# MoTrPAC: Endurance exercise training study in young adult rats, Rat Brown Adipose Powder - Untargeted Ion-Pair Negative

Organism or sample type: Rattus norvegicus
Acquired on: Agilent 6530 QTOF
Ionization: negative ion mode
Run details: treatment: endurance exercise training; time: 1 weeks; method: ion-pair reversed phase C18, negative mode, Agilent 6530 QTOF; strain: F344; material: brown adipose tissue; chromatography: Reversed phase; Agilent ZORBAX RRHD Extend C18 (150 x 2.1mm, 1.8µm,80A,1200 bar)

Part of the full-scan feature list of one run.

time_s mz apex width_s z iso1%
141 776.210 2.7e3 12 - -
141 466.035 2.5e3 16 - -
141 781.123 2.3e3 14 - -
141 533.005 2.2e3 8 - -
142 541.129 9.4e3 18 - -
142 600.249 6.9e3 11 - -
142 218.111 4.4e3 12 - -
142 390.050 3.9e3 27 - -
142 599.142 3.3e3 22 - -
142 682.257 3.1e3 13 - -
142 463.140 2.7e3 18 - -
142 670.215 2.7e3 16 - -
142 700.225 2.3e3 7 - -
143 765.279 5.2e3 8 - -
143 524.265 5.0e3 9 - -
143 747.307 4.6e3 9 - -
143 465.145 4.3e3 11 - -
143 666.306 4.2e3 7 - -
143 588.211 4.0e3 11 - -
143 759.259 4.0e3 8 - -
143 424.141 3.6e3 13 - -
143 303.943 3.4e3 18 - -
143 528.198 3.1e3 9 - -
143 381.137 3.0e3 8 - -
143 295.204 2.9e3 5 - -
143 841.263 2.7e3 9 - -
143 624.155 2.5e3 4 - -
143 248.024 2.5e3 19 - -
143 615.207 2.5e3 8 - -
143 567.189 2.4e3 8 - -
143 538.121 2.3e3 19 - -
144 595.338 1.1e4 7 - -
144 742.396 1.1e4 7 1 28
144 683.275 1.0e4 7 1 34
144 423.083 9.7e3 9 1 24
144 671.323 8.6e3 8 1 34
144 215.065 8.1e3 10 - -
144 115.921 6.7e3 14 - -
144 383.143 6.5e3 9 1 33
144 371.188 6.4e3 10 - -
144 576.160 5.9e3 10 1 41
144 907.425 5.9e3 5 1 39
144 889.453 5.5e3 6 1 36
144 836.353 5.4e3 7 1 39
144 818.381 5.3e3 7 1 38
144 299.138 5.2e3 7 - -
144 618.222 5.1e3 12 - -
144 748.327 5.0e3 5 - -
144 677.255 4.6e3 6 - -
144 605.287 4.5e3 5 - -
144 758.362 4.5e3 5 1 46
144 748.415 4.3e3 5 - -
144 453.200 4.3e3 5 - -
144 445.193 4.1e3 5 - -
144 824.399 3.9e3 7 - -
144 534.214 3.6e3 7 - -
144 613.311 3.6e3 5 - -
144 456.121 3.6e3 8 - -
144 901.404 3.5e3 5 - -
144 762.367 3.3e3 5 - -
144 752.344 3.3e3 4 - -
144 188.046 3.2e3 7 - -
144 696.273 3.0e3 9 - -
144 375.121 3.0e3 10 - -
144 677.340 2.9e3 7 - -
144 604.084 2.7e3 8 - -
144 918.356 2.7e3 7 - -
144 601.356 2.7e3 5 - -
144 989.427 2.6e3 5 - -
144 588.316 2.5e3 6 - -
144 752.218 2.4e3 10 - -
144 680.266 2.4e3 6 - -
144 706.159 2.4e3 8 - -
144 462.134 2.3e3 9 - -
145 594.230 1.2e4 10 1 30
145 754.349 1.2e4 6 1 42
145 136.108 1.2e4 9 - -
145 132.924 1.0e4 15 - -
145 417.065 9.6e3 10 1 34
145 612.202 9.5e3 9 1 29
145 588.114 9.5e3 8 1 36
145 310.151 8.4e3 8 - -
145 114.934 8.2e3 14 - -
145 536.219 8.1e3 9 1 27
145 570.143 7.1e3 10 1 36
145 760.368 7.0e3 7 - -
145 100.934 6.7e3 16 - -
145 561.171 6.6e3 8 - -
145 435.038 5.7e3 9 1 38
145 246.028 5.6e3 21 - -
145 689.295 5.0e3 8 1 47
145 599.271 4.7e3 5 - -
145 432.030 4.6e3 8 - -
145 452.211 4.6e3 6 - -
145 895.473 4.4e3 5 - -
145 830.331 4.4e3 7 - -
145 594.133 4.4e3 8 - -
145 606.280 4.3e3 5 - -
145 913.445 4.1e3 5 - -
145 563.167 4.1e3 10 - -
145 303.043 4.0e3 12 - -
145 288.180 4.0e3 6 - -
145 730.358 3.7e3 5 - -
145 747.210 3.7e3 7 - -
145 317.102 3.6e3 9 - -
145 723.221 3.5e3 7 - -
145 714.246 3.4e3 7 - -
145 410.082 3.2e3 6 - -
145 770.190 3.2e3 11 1 51
145 812.362 3.1e3 5 - -
145 894.268 3.1e3 5 - -
145 842.373 3.1e3 5 - -
145 380.131 3.1e3 4 - -
145 883.435 2.9e3 5 - -
145 771.299 2.8e3 7 - -
145 681.272 2.8e3 7 - -
145 1060.502 2.7e3 4 - -
145 61.989 2.7e3 32 - -
145 582.178 2.6e3 6 - -
145 441.056 2.6e3 6 - -
145 592.127 2.5e3 7 - -
145 577.217 2.5e3 5 - -
145 527.199 2.5e3 6 - -
145 535.204 2.5e3 9 - -
145 358.235 2.4e3 9 - -
145 847.285 2.4e3 9 - -
145 766.386 2.3e3 4 - -
146 665.303 1.2e4 9 - -
146 277.084 8.6e3 9 - -
146 270.005 7.8e3 10 1 28
146 461.122 7.0e3 12 - -
146 549.216 5.5e3 9 - -
146 368.077 5.3e3 12 - -
146 606.183 5.1e3 10 - -
146 741.192 4.9e3 7 1 44
146 659.286 4.0e3 7 - -
146 753.331 3.2e3 9 - -
146 741.288 2.9e3 9 - -
146 609.194 2.9e3 7 - -
146 435.240 2.8e3 5 - -
146 415.027 2.7e3 8 - -
146 767.276 2.7e3 7 - -
146 432.073 2.6e3 11 - -
146 702.293 2.5e3 5 - -
146 690.184 2.5e3 9 - -
146 596.133 2.4e3 5 - -
146 761.258 2.4e3 6 - -
146 687.289 2.3e3 7 - -
146 610.200 2.3e3 8 - -
146 758.236 2.2e3 15 - -
146 439.053 2.2e3 8 - -
147 694.206 5.0e3 11 - -
147 118.928 4.7e3 19 - -
147 543.126 4.6e3 13 1 39
147 110.025 4.4e3 13 - -
147 688.186 4.0e3 10 - -
147 460.128 3.5e3 10 - -
147 699.116 3.5e3 20 - -
147 371.083 3.2e3 27 - -
147 134.048 2.9e3 8 - -
147 457.125 2.9e3 11 - -
147 200.056 2.8e3 11 - -
147 670.116 2.5e3 18 - -
147 543.197 2.4e3 9 - -
147 619.113 2.3e3 22 - -
147 539.126 2.3e3 13 - -
147 565.165 2.2e3 7 - -
148 523.157 1.1e4 19 1 25
148 388.052 1.1e4 25 1 18
148 294.095 1.0e4 24 - -
148 529.176 5.9e3 22 - -
148 464.038 5.0e3 26 - -
148 517.139 4.7e3 12 - -
148 617.114 4.5e3 18 - -
148 499.069 4.1e3 17 - -
148 517.040 4.0e3 17 - -
148 430.078 3.9e3 12 - -
148 625.201 3.0e3 12 - -
148 505.087 2.9e3 13 - -
148 696.209 2.9e3 8 - -
148 652.144 2.3e3 20 - -
148 687.161 2.2e3 5 - -
149 605.160 5.2e3 22 - -
149 478.142 4.3e3 13 - -
149 111.020 4.2e3 13 - -
149 472.053 3.7e3 21 - -
149 345.991 3.4e3 18 - -
149 548.037 3.1e3 27 - -
149 611.179 3.1e3 19 - -
149 472.125 2.9e3 12 - -
149 705.136 2.9e3 21 - -
149 625.131 2.7e3 21 - -
149 521.052 2.6e3 14 - -
149 554.056 2.6e3 9 - -
149 577.100 2.5e3 5 - -
149 385.047 2.2e3 14 - -
149 487.089 2.2e3 8 - -
150 325.065 1.1e4 9 1 18
150 534.085 7.1e3 9 - -
150 546.041 6.4e3 11 - -
150 552.059 6.0e3 11 - -
150 487.132 5.4e3 11 - -
150 528.069 4.7e3 8 - -
150 628.044 4.2e3 13 - -
150 131.946 3.5e3 16 - -
150 467.950 3.4e3 8 - -
150 554.127 2.9e3 10 - -
150 512.080 2.9e3 8 - -
150 412.067 2.7e3 5 - -
150 540.104 2.6e3 6 - -
150 385.947 2.6e3 7 - -
150 367.975 2.5e3 11 - -
150 416.018 2.5e3 7 - -
150 570.054 2.5e3 9 - -
150 582.011 2.4e3 9 - -
150 303.082 2.3e3 10 - -
150 692.068 2.2e3 5 - -
150 347.047 2.2e3 6 - -
150 468.054 2.2e3 7 - -
151 401.051 5.0e3 7 - -
151 441.007 4.4e3 9 1 34
151 382.982 3.5e3 9 - -
151 407.068 3.1e3 7 - -
151 634.062 3.0e3 7 - -
151 449.977 2.8e3 12 - -
151 506.021 2.6e3 8 - -
151 488.051 2.5e3 8 - -
151 427.995 2.5e3 11 - -
152 458.103 3.8e3 29 - -
152 423.032 3.6e3 8 - -
152 505.032 3.3e3 5 - -
152 523.010 3.0e3 8 - -
152 588.026 2.8e3 8 - -
152 710.045 2.8e3 10 - -
152 223.020 2.5e3 15 - -
152 206.011 2.2e3 15 - -
153 398.982 1.0e4 26 - -
153 143.992 4.5e3 14 - -
153 287.162 3.2e3 18 - -
153 557.973 2.5e3 17 - -
153 564.003 2.4e3 5 - -
154 638.975 5.5e3 8 1 33
154 558.966 4.6e3 13 - -
154 545.015 4.2e3 14 - -
154 632.956 3.3e3 15 1 42
154 720.978 2.9e3 9 1 45
154 435.965 2.6e3 22 - -
154 494.072 2.2e3 8 - -
155 374.993 9.3e3 16 - -
155 236.972 8.2e3 28 - -
155 456.996 7.7e3 17 - -
155 387.027 3.9e3 17 - -
155 217.854 3.6e3 34 - -
155 674.941 2.8e3 14 1 51
155 652.923 2.2e3 13 - -
155 554.972 2.2e3 11 - -
156 392.965 7.9e3 20 - -
156 340.995 5.0e3 15 - -
156 305.023 4.1e3 17 - -
156 658.942 3.0e3 11 - -
156 550.889 2.7e3 17 - -
156 314.872 2.6e3 9 - -
156 550.953 2.4e3 17 - -
156 738.949 2.3e3 10 - -
156 698.936 2.3e3 11 - -
157 316.979 8.6e3 25 1 17
157 422.998 5.8e3 17 - -
157 574.950 4.7e3 16 - -
157 621.000 4.3e3 14 - -
157 562.986 4.3e3 14 - -
157 640.967 3.7e3 14 - -
157 410.939 2.8e3 19 - -
157 314.873 2.8e3 14 - -
157 714.956 2.7e3 13 - -
157 650.932 2.5e3 11 - -
157 587.003 2.5e3 13 - -
157 490.833 2.4e3 15 - -
157 614.983 2.2e3 13 - -
158 480.985 1.2e4 15 1 18
158 463.012 9.6e3 17 - -
158 158.939 9.3e3 34 - -
158 516.955 6.5e3 14 - -
158 538.997 6.2e3 14 1 22
158 400.979 5.7e3 15 1 30
158 498.983 5.5e3 15 - -
158 576.940 4.0e3 17 1 45
158 656.950 3.6e3 15 - -
158 267.936 3.2e3 22 - -
158 511.952 3.1e3 18 - -
158 592.938 3.0e3 12 - -
158 614.925 2.8e3 15 - -
158 390.864 2.4e3 12 - -
158 680.959 2.4e3 12 1 67
159 474.968 1.1e4 17 1 17
159 556.971 1.0e4 15 - -
159 638.972 5.4e3 15 - -
159 434.950 5.1e3 16 - -
159 416.978 4.9e3 14 - -
159 505.001 4.4e3 15 - -
159 598.957 4.1e3 16 - -
159 580.985 3.7e3 16 - -
159 492.945 3.6e3 20 - -
159 534.921 3.4e3 19 - -
159 532.925 3.3e3 18 - -
159 249.979 3.1e3 22 - -
159 616.928 3.0e3 19 - -
159 552.886 2.9e3 13 - -
159 334.976 2.9e3 15 - -
159 440.970 2.8e3 22 - -
159 529.922 2.8e3 16 - -
159 518.951 2.8e3 16 - -
159 374.925 2.7e3 25 - -
159 512.934 2.5e3 15 - -
159 610.912 2.4e3 17 - -
159 270.942 2.4e3 26 - -
159 210.922 2.3e3 22 - -
159 644.982 2.3e3 9 - -
159 396.976 2.2e3 11 - -
159 370.920 2.2e3 38 - -
160 296.900 4.7e3 18 - -
160 378.905 3.5e3 14 - -
160 396.876 3.0e3 17 - -
160 429.950 2.9e3 17 - -
160 472.866 2.6e3 20 - -
160 634.886 2.6e3 13 - -
160 232.976 2.5e3 14 - -
160 447.921 2.5e3 17 - -
160 554.877 2.4e3 18 - -
161 232.870 5.4e3 17 - -
161 510.935 3.6e3 17 - -
161 436.950 2.5e3 16 - -
161 352.947 2.4e3 28 - -
161 176.989 2.2e3 16 - -
162 514.957 2.6e3 25 - -
163 394.961 4.2e3 25 - -
163 494.937 2.8e3 17 - -
163 438.972 2.3e3 18 - -
164 234.866 2.7e3 16 - -
165 368.923 2.9e3 29 - -
181 129.061 7.9e3 12 - -
182 305.023 6.0e3 14 - -
182 287.050 2.8e3 13 - -
184 327.004 2.4e3 12 - -
186 387.118 5.4e3 7 - -
189 276.942 4.4e3 24 - -
190 214.859 2.7e3 9 - -
191 296.096 2.6e3 10 - -
192 558.951 2.3e3 20 - -
193 422.998 5.7e3 34 - -
194 476.962 3.6e3 34 - -
194 534.913 2.7e3 13 - -
194 452.916 2.5e3 17 - -
194 510.935 2.2e3 34 - -
195 232.870 4.9e3 36 - -
195 498.983 4.6e3 36 - -
195 440.963 3.0e3 14 - -
195 494.936 2.7e3 28 - -
196 534.922 2.7e3 38 - -
196 580.985 2.4e3 27 - -
196 370.919 2.3e3 25 - -
197 598.953 3.4e3 20 1 37
197 505.000 2.9e3 34 - -
197 435.964 2.8e3 34 - -
198 400.978 3.5e3 32 - -
198 518.950 2.8e3 34 - -
198 352.946 2.5e3 38 - -
199 340.994 5.4e3 35 - -
199 416.979 3.4e3 36 - -
200 158.939 9.7e3 36 - -
200 296.901 3.0e3 35 - -
200 436.949 2.4e3 30 - -
201 412.934 2.8e3 38 - -
202 492.945 3.1e3 40 - -
203 516.955 5.4e3 35 - -
203 440.968 2.9e3 25 - -
203 576.936 2.8e3 34 - -
205 447.921 2.9e3 36 - -
205 314.873 2.6e3 31 - -
207 347.946 3.1e3 38 - -
210 291.989 7.3e3 37 - -
210 189.957 2.7e3 36 - -
211 365.919 3.8e3 36 - -
211 118.926 2.7e3 29 - -
212 390.861 2.5e3 31 - -
213 1079.941 9.6e3 4 - -
213 966.002 7.0e3 4 - -
213 955.970 5.8e3 5 - -
213 1155.979 4.4e3 4 - -
214 334.977 2.8e3 34 - -
215 482.981 2.9e3 36 - -
216 267.935 4.3e3 34 - -
216 529.924 3.1e3 36 - -
216 598.958 2.7e3 17 - -
216 611.922 2.3e3 28 - -
217 249.979 4.7e3 38 - -
217 429.949 3.4e3 35 - -
218 349.076 4.9e3 6 - -
218 443.036 3.8e3 7 - -
218 425.063 3.8e3 7 - -
218 535.155 3.3e3 6 - -
